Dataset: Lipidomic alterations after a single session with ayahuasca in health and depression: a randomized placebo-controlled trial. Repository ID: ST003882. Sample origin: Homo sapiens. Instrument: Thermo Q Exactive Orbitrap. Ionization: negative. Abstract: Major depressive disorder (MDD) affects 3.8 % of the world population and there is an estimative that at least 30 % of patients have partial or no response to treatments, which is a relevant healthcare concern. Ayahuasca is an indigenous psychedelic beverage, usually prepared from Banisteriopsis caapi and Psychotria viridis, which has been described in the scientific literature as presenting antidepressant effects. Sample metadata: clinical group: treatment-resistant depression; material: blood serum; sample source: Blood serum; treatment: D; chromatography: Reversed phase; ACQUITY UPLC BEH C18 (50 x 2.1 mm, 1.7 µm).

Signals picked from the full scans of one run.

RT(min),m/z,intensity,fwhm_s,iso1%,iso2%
1.14,491.2287,1.8e5,5,-,-
1.14,215.0650,8.8e4,9,-,-
1.15,198.0746,2.7e5,9,-,-
1.15,141.0612,2.3e5,22,-,-
1.15,316.9243,1.8e5,139,-,-
1.15,271.2280,1.1e5,24,-,-
1.15,118.0411,8.9e4,74,-,-
1.16,295.2279,1.8e5,8,-,-
1.16,170.0434,1.5e5,7,-,-
1.16,249.0492,9.8e4,7,-,-
1.18,203.0202,1.9e5,10,-,-
1.18,196.0588,1.7e5,4,-,-
1.18,293.2123,1.0e5,5,-,-
1.19,114.0560,4.0e5,5,-,-
1.19,197.1546,3.5e5,6,-,-
1.19,146.9598,1.9e5,27,-,-
1.19,270.9261,8.8e4,58,-,-
1.20,835.3913,2.6e5,6,54,-
1.20,127.0513,1.2e5,9,-,-
1.20,838.3644,1.1e5,3,-,-
1.20,276.9681,1.1e5,21,-,-
1.20,275.9710,1.1e5,14,-,-
1.20,212.8346,9.5e4,13,-,-
1.21,230.0393,5.2e5,11,-,-
1.21,227.0648,2.9e5,10,-,-
1.21,141.0267,9.7e4,11,-,-
1.23,407.1871,1.0e5,12,-,-
1.24,141.0112,4.2e5,9,-,-
1.24,445.1866,4.2e5,4,21,-
1.24,477.2491,1.7e5,5,-,-
1.24,435.8608,1.5e5,55,-,-
1.24,410.1616,1.3e5,8,-,-
1.24,314.8732,1.2e5,33,-,-
1.24,272.8833,9.3e4,41,-,-
1.24,442.8662,8.8e4,22,-,-
1.25,278.0005,3.3e5,64,-,-
1.25,189.0129,1.8e5,11,-,-
1.25,470.2793,9.4e4,33,-,-
1.25,146.9740,8.4e4,42,-,-
1.26,695.2996,2.9e5,5,42,32
1.28,315.9270,3.8e5,66,-,-
1.29,141.0113,3.8e5,13,-,-
1.29,223.1702,3.1e5,4,-,-
1.29,343.2276,1.4e5,4,-,-
1.29,125.9001,1.3e5,12,-,-
1.30,758.0467,4.7e5,5,49,19
1.30,755.0724,1.6e5,4,48,-
1.31,736.1374,1.5e5,5,48,-
1.31,519.2590,1.3e5,4,-,-
1.33,319.2276,3.5e5,5,23,-
1.35,118.0510,9.8e4,13,-,-
1.35,141.0263,9.7e4,27,-,-
1.36,494.9076,8.4e4,19,-,-
1.37,330.9016,2.2e5,16,-,-
1.37,203.0284,1.5e5,15,-,-
1.37,434.8862,1.1e5,16,-,-
1.37,764.3290,1.1e5,5,-,-
1.39,320.9969,3.1e5,12,-,-
1.39,761.3546,2.5e5,5,39,-
1.39,238.9938,2.1e5,17,-,-
1.39,270.9350,2.0e5,14,-,-
1.39,142.9751,1.4e5,19,-,-
1.39,374.9198,8.7e4,21,-,-
1.39,128.0046,8.5e4,11,-,-
1.40,430.8607,1.3e5,24,-,-
1.41,144.0277,2.8e5,29,-,-
1.41,162.9398,1.5e5,11,-,-
1.41,352.9379,1.4e5,11,-,-
1.41,625.1637,1.3e5,4,-,-
1.42,200.1736,2.0e5,7,-,-
1.44,533.2754,4.6e5,4,25,-
1.44,141.0111,3.7e5,31,-,-
1.44,186.1135,1.0e5,24,-,-
1.44,249.1859,9.3e4,6,-,-
1.44,1077.5199,8.9e4,7,64,-
1.45,412.9047,2.2e5,17,-,-
1.45,689.1764,1.8e5,5,-,-
1.45,172.9502,1.0e5,39,-,-
1.45,172.9652,9.6e4,5,-,-
1.47,141.0618,1.8e5,8,-,-
1.47,354.2648,8.8e4,5,-,-
1.48,753.1884,1.8e5,5,-,-
1.48,125.9000,1.0e5,8,-,-
1.51,817.2010,1.1e5,4,-,-
1.52,178.0953,9.4e4,21,-,-
1.53,125.8999,1.2e5,24,-,-
1.55,499.1712,2.3e5,4,-,-
1.55,431.1837,2.1e5,4,-,-
1.55,141.0628,1.6e5,4,-,-
1.55,987.0912,1.1e5,5,-,-
1.55,408.8789,1.1e5,30,-,-
1.56,234.1025,1.3e5,5,-,-
1.60,225.1859,4.6e5,7,-,-
1.61,385.9703,1.2e5,17,-,-
1.61,243.1599,9.1e4,35,-,-
1.63,139.0230,9.3e4,3,-,-
1.63,452.8724,8.9e4,13,-,-
1.63,406.9360,8.8e4,49,-,-
1.66,251.1480,8.4e4,11,-,-
1.67,233.9782,1.6e5,61,-,-
1.68,352.9286,8.7e4,15,-,-
1.69,457.2355,1.3e5,7,-,-
1.69,220.1190,1.1e5,5,-,-
1.71,146.9600,1.8e5,17,-,-
1.71,190.8945,1.6e5,54,-,-
1.71,243.9530,9.4e4,33,-,-
1.71,753.1887,8.5e4,8,-,-
1.72,346.8784,2.5e5,52,28,-
1.72,268.9013,1.8e5,47,-,-
1.72,130.9922,1.7e5,15,-,-
1.72,125.0431,1.2e5,68,-,-
1.72,396.1457,8.6e4,17,-,-
1.73,241.1444,8.8e4,36,-,-
1.73,231.0873,8.6e4,16,-,-
1.74,372.8651,1.4e5,21,-,-
1.74,412.8737,9.8e4,26,-,-
1.76,307.9929,2.0e5,50,-,-
1.76,293.9453,1.2e5,11,-,-
1.77,392.9056,3.5e5,66,-,-
1.77,236.9922,1.2e5,64,-,-
1.77,236.9529,1.0e5,36,-,-
1.77,186.1134,9.1e4,21,-,-
1.78,393.9039,1.6e5,16,-,-
1.78,332.8838,1.5e5,63,-,-
1.78,442.8663,1.3e5,13,-,-
1.78,572.8049,1.1e5,30,-,-
1.78,251.2016,9.6e4,7,-,-
1.79,561.3068,2.9e5,5,36,-
1.79,352.9487,1.5e5,64,-,-
1.79,433.9550,1.4e5,49,-,-
1.79,289.9086,1.1e5,23,-,-
1.79,336.8937,1.0e5,10,-,-
1.79,172.9504,1.0e5,13,-,-
1.81,434.8611,4.0e5,64,-,-
1.81,469.8851,2.1e5,18,39,-
1.81,295.9201,1.7e5,35,-,-
1.81,376.8910,1.4e5,28,-,-
1.81,156.9514,1.2e5,70,-,-
1.81,172.9656,1.1e5,10,-,-
1.81,817.2014,1.0e5,7,-,-
1.82,293.8910,3.4e5,55,-,-
1.82,366.8857,2.3e5,20,-,-
1.82,371.8680,1.8e5,30,-,-
1.82,546.2589,1.8e5,41,37,-
1.82,144.0276,1.5e5,10,-,-
1.82,365.8885,1.2e5,18,-,-
1.82,512.8381,1.0e5,22,-,-
1.82,165.0192,9.3e4,30,-,-
1.82,270.8984,8.7e4,44,-,-
1.82,211.9311,8.4e4,29,-,-
1.83,311.9014,3.8e5,48,-,-
1.83,294.8881,2.6e5,45,-,-
1.83,334.8964,2.0e5,30,-,-
1.84,364.9282,9.6e4,35,-,-
1.85,188.8975,2.4e5,50,-,-
1.85,146.9601,2.0e5,13,-,-
1.87,146.9719,2.3e5,55,-,-
1.87,146.9610,1.8e5,4,-,-
1.87,147.0134,9.6e4,10,-,-
1.88,141.0275,1.8e5,7,-,-
1.88,283.0286,1.6e5,11,-,-
1.88,117.0557,9.7e4,44,-,-
1.88,616.8228,9.2e4,12,-,-
1.89,301.2174,3.8e5,7,-,-
1.89,282.9756,1.2e5,3,-,-
1.89,194.9885,1.2e5,7,-,-
1.89,277.9424,9.6e4,6,-,-
1.89,171.0274,9.6e4,7,-,-
1.89,474.9081,8.8e4,16,-,-
1.90,181.0093,4.2e5,5,-,-
1.90,715.0392,4.0e5,4,-,-
1.90,129.9758,3.5e5,4,-,-
1.90,444.9845,3.2e5,4,-,-
1.90,604.9551,3.1e5,4,-,-
1.90,280.9787,3.1e5,5,-,-
1.90,567.0057,2.5e5,4,-,-
1.90,256.9579,2.1e5,13,-,-
1.90,522.8979,1.9e5,4,-,-
1.90,582.9722,1.9e5,4,-,-
1.90,509.0209,1.8e5,4,-,-
1.90,664.9213,1.7e5,4,-,-
1.90,578.8923,1.7e5,6,-,-
1.90,364.9783,1.6e5,4,-,-
1.90,686.9573,1.5e5,4,-,-
1.90,314.9819,1.5e5,15,-,-
1.90,560.9369,1.2e5,4,-,-
1.90,898.5775,1.1e5,8,-,-
1.90,660.8956,1.1e5,3,-,-
1.90,183.0046,1.0e5,15,-,-
1.90,215.1651,9.1e4,10,-,-
1.90,374.9198,8.9e4,7,-,-
1.90,179.0712,8.8e4,4,-,-
1.92,362.9816,5.2e5,4,-,-
1.92,263.0125,5.1e5,5,-,-
1.92,537.0165,4.5e5,4,-,-
1.92,485.0026,4.4e5,4,-,-
1.92,582.9191,3.7e5,5,-,-
1.92,282.9480,3.7e5,6,-,-
1.92,118.9694,3.3e5,8,-,-
1.92,619.0193,2.2e5,4,-,-
1.92,364.9506,2.1e5,5,-,-
1.92,410.9868,1.8e5,4,-,-
1.92,426.9331,1.5e5,5,-,-
1.92,627.0172,1.5e5,4,-,-
1.92,574.9931,1.5e5,3,-,-
1.92,327.0002,1.5e5,9,-,-
1.92,446.9539,1.4e5,4,-,-
1.92,155.0324,1.4e5,4,-,-
1.92,492.9904,1.3e5,4,-,-
1.92,526.9872,1.3e5,4,-,-
1.92,371.1696,1.2e5,19,-,-
1.92,337.9096,1.2e5,10,-,-
1.92,338.9061,8.7e4,9,-,-
1.93,496.8900,3.2e5,9,-,-
1.93,194.9396,2.8e5,8,-,-
1.93,545.0152,2.6e5,4,-,-
1.93,198.9753,1.8e5,7,-,-
1.93,440.8946,1.7e5,4,-,-
1.93,660.8405,1.6e5,4,-,-
1.93,344.9302,1.4e5,7,-,-
1.93,287.0444,1.1e5,5,-,-
1.93,518.8721,1.0e5,6,-,-
1.94,255.9601,3.2e5,9,26,-
1.94,337.2359,1.3e5,13,-,-
1.94,945.2229,1.2e5,4,-,-
1.94,125.9001,1.2e5,13,-,-
1.94,578.8379,1.1e5,7,-,-
1.94,448.8455,9.2e4,4,-,-
1.94,404.8967,8.9e4,6,-,-
1.95,197.9631,4.5e5,6,-,-
1.95,556.8563,2.2e5,10,-,-
1.95,300.0092,1.5e5,13,-,-
1.95,174.0019,1.5e5,7,-,-
1.95,254.9065,1.3e5,42,-,-
1.95,176.9836,1.2e5,9,-,-
1.95,168.0025,1.1e5,6,-,-
1.95,155.1077,9.2e4,31,-,-
1.95,149.0607,8.6e4,58,-,-
1.96,414.8868,4.4e5,89,26,-
1.96,148.9701,3.6e5,209,-,-
1.96,230.0280,1.9e5,7,-,-
1.98,231.1751,1.3e5,7,-,-
1.98,172.9495,8.7e4,5,-,-
1.99,314.8732,1.1e5,74,-,-
2.00,146.9598,1.8e5,13,-,-
2.00,172.9645,8.6e4,15,-,-
2.01,534.8200,1.3e5,16,-,-
2.04,247.1702,1.7e5,6,-,-
2.04,436.8579,1.1e5,22,-,-
2.05,467.3113,1.9e5,4,-,-
2.06,146.9720,2.1e5,207,-,-
2.06,359.2202,1.2e5,7,-,-
2.06,172.9497,9.8e4,7,-,-
2.06,509.8118,8.4e4,6,-,-
2.08,172.9652,1.0e5,27,-,-
2.08,146.9180,9.2e4,40,-,-
2.08,257.1394,9.2e4,18,-,-
2.10,654.8079,1.2e5,13,-,-
2.10,818.5830,9.6e4,72,-,-
2.14,246.9941,1.3e5,43,-,-
2.15,141.0627,1.5e5,6,-,-
2.15,125.9001,1.1e5,10,-,-
2.16,309.2047,2.1e5,6,-,-
2.16,323.1895,1.2e5,6,-,-
2.17,352.9485,1.5e5,82,-,-
2.19,146.9605,1.7e5,13,-,-
2.19,172.9502,1.0e5,15,-,-
2.20,376.8910,1.2e5,74,-,-
2.23,409.2358,1.2e5,6,-,-
2.23,470.8279,9.4e4,67,-,-
2.25,217.1080,8.6e4,32,-,-
2.26,147.0132,8.6e4,37,-,-
2.27,159.9755,1.0e5,90,-,-
2.27,178.0953,8.5e4,37,-,-
2.28,402.9998,9.2e4,7,-,-
2.30,270.9350,1.4e5,12,-,-
2.30,142.9751,1.3e5,11,-,-
2.30,162.9398,1.2e5,6,-,-
2.30,172.9505,1.0e5,17,-,-
2.31,141.0110,3.2e5,11,-,-
2.31,412.9046,2.0e5,8,-,-
2.31,146.9600,2.0e5,21,-,-
2.31,430.8606,1.0e5,18,-,-
2.31,589.3381,8.4e4,4,-,-
2.32,330.9017,1.9e5,11,-,-
2.32,408.8791,9.2e4,19,-,-
2.33,144.0277,1.5e5,12,-,-
2.34,140.9724,1.7e5,17,-,-
2.36,172.9655,1.1e5,17,-,-
2.37,141.0617,1.5e5,21,-,-
2.37,340.2030,9.1e4,76,-,-
2.37,141.0264,8.7e4,7,-,-
2.39,274.9717,4.8e5,88,-,-
2.39,330.9558,1.5e5,87,-,-
2.41,349.2049,1.8e5,7,-,-
2.41,357.9742,8.4e4,33,-,-
2.42,307.1222,1.8e5,4,-,-
2.43,141.0112,3.1e5,10,-,-
2.43,467.3125,2.0e5,4,-,-
2.44,335.2204,2.4e5,7,-,-
2.49,334.9926,1.2e5,77,-,-
2.49,294.9425,9.5e4,37,-,-
2.49,509.8120,9.4e4,49,-,-
2.50,272.8833,9.7e4,50,-,-
2.50,147.9701,8.5e4,38,-,-
2.52,141.0112,2.9e5,13,-,-
2.52,146.9605,1.7e5,24,-,-
2.52,165.0192,1.1e5,15,-,-
2.53,117.0193,9.5e4,50,-,-
2.57,229.1444,8.8e4,29,-,-
2.58,218.9633,1.2e5,129,-,-
2.58,172.9503,1.1e5,25,-,-
2.62,385.2357,2.8e5,6,-,-
2.62,194.9057,1.8e5,72,-,-
2.62,435.8607,1.6e5,54,-,-
2.62,125.9001,1.1e5,29,-,-
2.62,350.8499,9.6e4,46,-,-
2.62,399.2206,9.6e4,6,-,-
2.66,494.8279,1.4e5,33,-,-
2.68,141.0113,2.9e5,14,-,-
2.68,129.0193,1.3e5,69,-,-
2.68,171.0200,1.1e5,23,-,-
2.68,274.8794,9.7e4,82,-,-
2.68,146.9738,8.5e4,28,-,-
2.69,434.8611,4.7e5,85,-,-
2.69,141.0124,2.4e5,8,-,-
2.69,146.9600,1.8e5,21,-,-
2.69,139.0231,8.5e4,52,-,-
2.70,508.8125,2.1e5,53,-,-
2.70,217.1081,8.4e4,41,-,-
2.74,312.8987,3.5e5,83,-,-
2.74,550.7687,8.6e4,58,-,-
2.76,141.0111,2.8e5,7,-,-
2.76,171.0662,1.1e5,78,-,-
2.77,205.1597,5.3e5,6,18,-
2.77,140.9722,1.5e5,30,-,-
2.77,512.8382,1.3e5,80,-,-
2.79,175.0975,8.6e4,53,-,-
2.81,375.8939,2.2e5,79,-,-
2.82,125.9000,9.3e4,7,-,-
2.82,290.8834,9.2e4,43,-,-
2.84,235.9208,1.1e5,99,-,-
2.85,431.8349,8.6e4,55,-,-
2.86,628.7456,9.2e4,44,-,-
2.87,293.8910,4.7e5,141,-,-
2.87,332.8837,1.8e5,71,23,-
2.87,141.0616,1.5e5,34,-,-
2.87,437.2215,8.4e4,5,-,-
2.89,146.9604,1.9e5,25,-,-
2.90,294.8882,3.3e5,149,-,-
2.91,453.1982,2.0e5,7,-,-
2.91,443.2399,1.5e5,7,-,-
2.91,186.1135,9.8e4,49,-,-
2.91,136.9360,9.4e4,56,-,-
2.91,456.8429,8.9e4,36,-,-
2.91,417.2678,8.5e4,5,-,-
2.92,229.1079,8.5e4,63,-,-
2.94,572.8049,1.8e5,54,-,-
2.95,173.0454,1.1e5,83,-,-
2.95,125.9000,1.0e5,12,-,-
2.96,141.0111,3.0e5,27,-,-
2.97,259.1187,9.7e4,88,-,-
2.97,275.9712,8.7e4,69,-,-
2.98,543.2841,1.1e5,65,-,-
3.00,372.8650,2.1e5,68,25,-
3.00,313.1651,8.7e4,89,-,-
3.01,311.9015,4.7e5,88,-,-
3.01,352.8569,1.1e5,32,-,-
3.01,163.0400,8.5e4,63,-,-
3.02,141.0224,3.0e5,43,-,-
3.02,430.8354,2.7e5,63,-,-
3.02,300.9120,1.1e5,45,-,-
3.03,293.9453,1.4e5,82,-,-
3.03,187.1339,8.5e4,39,-,-
3.05,524.2777,1.5e5,6,-,-
3.05,142.9751,8.3e4,30,-,-
3.06,448.8460,1.5e5,51,-,-
3.08,329.2485,5.2e5,9,28,-
3.10,467.3122,2.4e5,8,-,-
3.10,142.9097,1.0e5,89,-,-
3.11,141.0618,1.4e5,28,-,-
3.11,141.0245,1.3e5,16,-,-
3.12,348.2754,2.0e5,24,-,-
3.12,125.9001,9.7e4,10,-,-
3.13,392.9064,4.0e5,161,-,-
3.13,140.9727,1.4e5,19,-,-
3.13,229.0447,9.3e4,22,-,-
3.14,121.9441,4.9e5,212,-,-
3.14,172.9502,1.0e5,53,-,-
3.14,452.2942,9.5e4,36,-,-
3.14,521.2374,9.4e4,10,-,-
3.16,337.1426,3.8e5,6,19,41
3.16,141.0122,1.9e5,7,-,-
3.16,214.9685,1.1e5,9,-,-
3.16,376.9437,1.1e5,30,-,-
3.17,347.1714,3.5e5,6,-,-
3.17,283.1914,9.2e4,10,-,-
3.18,444.8635,9.5e4,45,-,-
3.19,111.0200,8.3e4,14,-,-
3.22,125.8999,9.6e4,5,-,-
